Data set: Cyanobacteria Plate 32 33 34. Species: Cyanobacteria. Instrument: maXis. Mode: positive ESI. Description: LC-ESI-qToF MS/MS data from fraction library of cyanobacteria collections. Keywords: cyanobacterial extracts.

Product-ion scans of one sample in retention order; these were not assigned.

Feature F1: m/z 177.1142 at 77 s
116.005 100
107.000 38
125.010 35
101.003 31
146.008 30
137.001 24
97.995 24
137.997 10
117.003 10
107.995 9
140.012 9
147.003 6
98.991 6
108.994 6

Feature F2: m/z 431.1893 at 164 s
431.188 100
415.251 5

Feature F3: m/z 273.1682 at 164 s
273.166 100
271.152 17
109.062 12
165.089 11
197.118 11
211.093 9
195.950 6
257.133 6
135.044 6
95.049 5

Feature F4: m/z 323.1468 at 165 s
323.147 100
321.095 10
245.125 9
246.927 8
242.088 4
263.083 4

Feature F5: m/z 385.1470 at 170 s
385.146 100
383.208 14
185.110 10
351.231 9
337.158 6
137.099 6
236.143 5
307.059 5
287.118 5
305.048 5
229.157 4

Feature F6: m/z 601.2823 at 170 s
601.280 100
331.098 19
599.436 19
555.240 16
185.045 14
599.270 13
174.113 10
441.198 10
437.156 10
201.038 9
138.093 8
470.200 8
557.273 8
296.186 7

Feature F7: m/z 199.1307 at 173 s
199.131 100
126.053 13
197.127 9
154.091 5

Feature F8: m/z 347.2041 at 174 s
347.204 100
163.073 11
209.119 9
185.115 8
164.073 6
151.076 6
239.123 6
283.108 5
328.264 5
105.072 5
261.128 4
145.096 4
243.075 4
160.120 4

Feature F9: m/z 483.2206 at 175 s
483.219 100
481.235 23
464.237 11
349.179 9
269.132 9
147.079 9
135.116 8
333.205 6
149.065 6
127.036 6

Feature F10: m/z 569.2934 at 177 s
569.294 100
567.278 16
331.098 9
229.145 7
350.236 4

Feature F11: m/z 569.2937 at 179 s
569.294 100
567.278 6
567.323 5
119.088 5
147.120 4
350.247 3
334.188 3
309.203 3
409.249 2
549.315 2

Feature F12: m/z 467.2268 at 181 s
412.286 100
430.296 43
337.253 31
413.286 25
431.299 15
227.143 15
209.132 14
199.148 13
448.307 9
159.115 9
145.099 8
183.118 8
227.181 7
414.291 7

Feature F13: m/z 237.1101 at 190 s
237.110 100
105.073 5

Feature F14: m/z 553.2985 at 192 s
553.299 100
137.095 7
551.283 7
291.198 7
331.096 6
175.089 6
391.246 6
259.079 5
443.188 5
123.083 5
349.235 4
301.211 4
325.162 4
537.264 4

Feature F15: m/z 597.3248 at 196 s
597.323 100
309.201 10
310.211 6
305.156 6
500.263 5
363.178 5
485.232 4
499.264 4
315.119 3
526.256 3
581.307 3

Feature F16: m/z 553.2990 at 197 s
553.300 100
551.282 54
309.204 6
127.041 5
274.272 5
201.040 4
261.129 3
284.135 3
401.146 3

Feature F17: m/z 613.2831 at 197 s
613.283 100
441.206 17
467.225 15
611.301 10
442.212 10
275.201 8
369.153 8
309.204 8
329.172 7
395.174 7
155.071 6
542.227 6
119.090 5

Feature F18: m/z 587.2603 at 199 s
587.258 100
551.285 87
552.287 22
349.238 14
155.074 9
585.271 8
365.152 8
367.244 8
573.289 7
201.113 7
511.278 6
553.294 5
307.151 5
350.239 5

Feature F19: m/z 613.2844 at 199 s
613.286 100
423.209 5
263.091 4
309.205 4
173.082 4
569.258 3
119.089 3
369.147 3
135.079 3
431.200 3
442.205 3
542.224 3
275.203 3
441.209 3

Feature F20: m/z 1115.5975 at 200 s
569.294 100
570.297 31
523.251 17
442.218 12
551.282 8
564.338 7
571.299 7
482.249 6
565.341 6
351.253 5
524.257 5
443.191 5

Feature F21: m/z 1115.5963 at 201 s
569.294 100
570.296 27
443.188 12
523.250 10
442.216 9
483.220 9
551.281 7
564.339 7
571.300 6
565.339 4

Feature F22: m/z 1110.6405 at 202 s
569.293 100
564.337 78
351.253 38
443.188 21
565.341 19
269.175 19
229.143 16
483.220 15
259.206 13
352.255 12
349.236 12
551.282 9
570.296 9
275.199 7

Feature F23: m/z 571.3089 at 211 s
571.307 100
331.100 83
483.219 74
569.291 39
185.040 33
442.217 29
474.207 27
443.192 25
275.074 23
484.220 19
387.161 18
523.248 18
345.115 14
259.079 14

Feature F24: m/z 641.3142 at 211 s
641.315 100
333.205 6
334.206 6
369.160 5
639.284 5
572.319 4

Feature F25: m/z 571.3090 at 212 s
571.308 100
443.187 63
331.100 56
483.222 30
185.041 25
442.217 21
201.036 20
569.294 17
345.116 17
444.190 16
275.073 15
553.299 15
387.163 10
259.080 9

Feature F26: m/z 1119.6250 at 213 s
571.309 100
572.313 59
483.218 36
569.293 23
553.296 16
443.191 16
573.315 14
442.220 13
570.298 12
484.226 11
353.269 10
269.172 8
566.357 7
554.305 7

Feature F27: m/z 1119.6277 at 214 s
571.308 100
572.311 46
483.221 41
569.293 19
443.189 16
471.215 10
553.300 10
484.222 10
573.312 10
566.351 10
570.297 8
442.223 5
551.282 5
353.266 5

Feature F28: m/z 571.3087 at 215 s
483.219 100
571.309 83
443.187 63
484.223 25
444.191 17
185.042 17
331.098 16
554.303 14
553.294 13
455.221 10
569.292 10
345.117 9
259.079 8
201.037 7

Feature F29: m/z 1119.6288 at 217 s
571.310 100
443.189 39
572.308 36
553.298 12
573.318 7
483.218 7
444.191 7
566.350 7
331.097 6
554.304 5
434.175 5
229.145 5
318.092 4
417.169 4

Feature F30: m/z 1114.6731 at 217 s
571.309 100
566.354 76
567.357 37
443.189 33
353.265 31
229.144 26
569.292 16
261.219 14
351.248 12
572.312 11
553.302 11
554.302 10
277.216 10
147.114 9

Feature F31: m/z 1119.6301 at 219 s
571.307 100
572.310 30
443.193 13
569.287 12
573.316 10
483.218 9
553.295 9
587.290 7
442.212 7
353.266 7
185.045 6
567.361 6
157.046 6
402.184 6

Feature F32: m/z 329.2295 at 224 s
329.229 100
275.199 7
195.134 4
276.207 4
181.119 4
293.209 3
149.061 3
251.093 3
133.100 2
131.083 2
161.132 2
137.095 2

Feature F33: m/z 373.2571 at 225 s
373.256 100
268.263 90
269.265 20
109.099 15
275.201 14
371.321 12
268.310 10
371.172 6
131.084 6
335.224 6
270.269 5

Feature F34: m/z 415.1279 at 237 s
333.204 100
334.205 37
415.126 35
413.132 25
221.116 22
119.085 15
315.194 9
331.188 8
235.130 8
251.124 6
135.080 6
107.090 5
222.117 5
253.162 5

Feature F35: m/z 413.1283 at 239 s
333.203 100
119.084 38
413.127 28
334.210 17
221.115 12
331.193 9
335.222 7
177.050 6
275.200 6
332.194 5
411.109 5
235.129 5
133.106 5
135.083 4

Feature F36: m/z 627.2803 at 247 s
627.281 100
567.261 27
507.237 16
568.257 13
599.243 7
549.251 6
449.208 6
450.192 6
539.256 6
464.225 5
508.238 5
435.217 5
625.350 5
493.230 5

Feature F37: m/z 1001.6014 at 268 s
537.304 100
487.289 60
538.309 26
488.292 14
539.311 7

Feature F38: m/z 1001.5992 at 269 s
487.288 100
537.304 90
488.290 29
538.307 28
539.308 5
489.294 5
353.272 4

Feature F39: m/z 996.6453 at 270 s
487.288 100
537.302 74
353.270 38
303.253 32
532.349 25
285.242 19
261.220 18
211.206 13
354.272 13
482.331 13
243.209 11
335.259 10
465.304 8
488.286 7

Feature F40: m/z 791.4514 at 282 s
534.296 100
534.795 75
277.139 43
535.297 42
453.266 14
537.296 12
535.800 11
279.127 9
629.477 8
536.302 8
553.259 6

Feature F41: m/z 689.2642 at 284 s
689.263 100
567.259 18
595.252 10
610.272 9
534.301 8
566.255 7
630.241 7
507.234 6
508.238 6
596.261 6
536.237 5
629.240 5
632.243 5

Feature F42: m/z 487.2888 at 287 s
487.289 100
237.220 7
255.229 6
333.173 6
411.184 5

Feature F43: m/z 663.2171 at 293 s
663.217 100
355.184 25
540.281 16
541.280 15
395.226 11
590.192 8
468.258 7
583.284 6
519.155 6
357.140 6
497.259 6
575.168 6
591.185 5

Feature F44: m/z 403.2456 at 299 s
403.244 100
297.296 10
299.341 3
277.175 3

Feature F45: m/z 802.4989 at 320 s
802.499 100
407.174 19
285.235 16
799.557 13
514.310 10
539.311 10
141.078 10

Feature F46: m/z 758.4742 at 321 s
758.473 100
754.527 7
133.087 6
163.115 4

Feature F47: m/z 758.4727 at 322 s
757.471 100
758.474 49

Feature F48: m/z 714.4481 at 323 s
714.448 100
710.497 3
710.866 2
711.514 2
712.414 2
243.116 2
710.427 2

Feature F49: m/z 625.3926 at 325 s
625.393 100
622.444 3
622.029 2
199.096 1
605.416 1
623.036 1
623.456 1
234.192 1
621.440 1
243.121 1
375.200 1
302.216 1
155.070 1
271.156 1

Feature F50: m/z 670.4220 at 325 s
670.422 100
667.475 3
199.095 2
666.469 2
419.222 2
158.996 2

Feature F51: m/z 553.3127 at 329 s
553.314 100

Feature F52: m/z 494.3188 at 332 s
494.319 100
155.067 5
171.063 4
381.189 4
127.036 2
243.121 2
421.219 2
259.115 1
200.103 1
142.059 1
111.041 1
156.075 1
232.092 1
215.090 1

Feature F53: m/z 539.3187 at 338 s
537.340 100
539.319 46
536.319 5
156.072 4

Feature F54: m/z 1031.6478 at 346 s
539.319 100
515.318 41
540.323 29
541.323 12
516.318 12
534.354 5
355.282 4

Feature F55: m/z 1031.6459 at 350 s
539.317 100
515.317 31
540.320 22
516.323 15
541.329 14
542.313 8
517.328 6
537.308 6
313.281 5
239.236 4
263.238 4

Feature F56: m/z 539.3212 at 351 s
537.342 100
539.326 28
171.058 5
117.054 5
359.311 5

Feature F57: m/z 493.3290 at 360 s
313.274 100
331.285 46
239.237 43
314.277 19
332.288 9
240.241 6
257.248 5
109.101 4

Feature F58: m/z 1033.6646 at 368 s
515.318 100
541.336 70
516.322 29
542.335 24
543.344 18
265.255 7
340.297 6
517.323 6
358.302 5
539.328 5

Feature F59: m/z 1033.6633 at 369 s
515.318 100
541.334 58
542.338 38
516.319 28
357.298 10
543.340 7
517.318 6
539.315 5
339.288 5
265.255 4

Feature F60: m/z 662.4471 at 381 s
662.449 100
277.210 27
233.188 26
133.084 18
147.080 14
559.384 13
234.191 9
209.117 8
135.118 6
122.072 6
165.089 6
121.068 6
